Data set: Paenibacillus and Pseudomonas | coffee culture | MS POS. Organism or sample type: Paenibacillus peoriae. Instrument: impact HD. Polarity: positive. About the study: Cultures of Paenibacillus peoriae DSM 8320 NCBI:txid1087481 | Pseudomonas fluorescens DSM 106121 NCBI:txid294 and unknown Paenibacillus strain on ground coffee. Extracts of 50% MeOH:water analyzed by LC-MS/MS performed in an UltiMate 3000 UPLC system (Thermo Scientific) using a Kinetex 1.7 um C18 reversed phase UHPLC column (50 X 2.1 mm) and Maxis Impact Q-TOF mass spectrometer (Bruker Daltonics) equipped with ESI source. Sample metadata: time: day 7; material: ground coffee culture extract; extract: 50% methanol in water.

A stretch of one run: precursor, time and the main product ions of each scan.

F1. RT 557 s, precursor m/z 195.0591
strong (>30%): 138.029
medium (5-30%): 83.011 110.029 123.003 195.060
weak (<5%): 108.997 139.033

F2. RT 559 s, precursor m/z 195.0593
strong (>30%): 138.029 195.059
medium (5-30%): 83.012 110.029 123.003 139.032
weak (<5%): 68.992 108.996 111.033

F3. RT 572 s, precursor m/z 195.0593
strong (>30%): 138.029 195.060
medium (5-30%): 83.012 110.028 123.003 132.920 139.032 150.934
weak (<5%): 90.900 108.997

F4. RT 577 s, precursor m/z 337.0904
strong (>30%): 98.930 116.944 274.955 292.968
medium (5-30%): 104.948 134.959 148.926 195.058 232.939 244.888 246.880 250.952 252.942 253.882 256.945 270.886 290.896 337.092

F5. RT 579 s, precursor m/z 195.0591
strong (>30%): 138.029 195.059
medium (5-30%): 83.012 90.901 110.028 123.002 132.920 139.032 142.917 150.934
weak (<5%): 70.905 72.886 108.996 111.942 155.940 168.947

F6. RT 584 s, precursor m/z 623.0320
strong (>30%): 477.984 540.002 623.032
medium (5-30%): 351.946 393.958 413.967 415.964 455.980 475.989 541.004 558.014
weak (<5%): 331.938 457.974 559.016

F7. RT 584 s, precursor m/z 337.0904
strong (>30%): 98.930 274.955 292.968
medium (5-30%): 116.945 134.960 152.970 160.985 190.925 194.924 195.060 216.924 234.935 250.955 252.948 256.941 295.072 313.084 337.092

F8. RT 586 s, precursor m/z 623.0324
strong (>30%): 477.984 540.002 623.032
medium (5-30%): 331.938 351.947 393.961 413.969 415.962 455.978 475.987 541.008 558.015
weak (<5%): 289.925 353.944 559.021

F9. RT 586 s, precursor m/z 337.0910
strong (>30%): 98.930 195.061 274.955 292.968
medium (5-30%): 101.908 116.944 134.958 138.027 152.974 194.918 232.938 234.935 252.949 254.052 256.938 293.974 310.984 337.091

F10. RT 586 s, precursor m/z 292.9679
strong (>30%): 98.931 116.944
medium (5-30%): 110.027 120.989 134.960 138.029 150.932 152.971 154.967 162.997 172.980 190.995 195.058 204.972 207.982 209.006 251.053 252.950

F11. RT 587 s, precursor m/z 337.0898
strong (>30%): 98.930 116.945 274.953 292.968
medium (5-30%): 130.896 134.958 138.029 152.971 173.952 194.918 195.057 216.952 230.941 232.937 234.934 252.948 256.945 337.093

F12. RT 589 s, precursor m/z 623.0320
strong (>30%): 540.003 623.032
medium (5-30%): 331.939 351.945 393.960 413.966 415.962 455.979 475.989 477.984 541.008 558.014
weak (<5%): 289.924 353.942 478.984

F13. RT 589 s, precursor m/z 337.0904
strong (>30%): 98.930 195.060 292.968
medium (5-30%): 101.905 116.944 131.938 134.959 164.951 216.946 234.939 238.992 252.947 256.941 257.039 274.954 293.965 310.981 337.093

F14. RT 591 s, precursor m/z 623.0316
strong (>30%): 477.983 540.002 558.015 623.032
medium (5-30%): 331.938 351.947 393.959 413.967 415.963 455.981 475.988 541.007
weak (<5%): 289.925 353.940
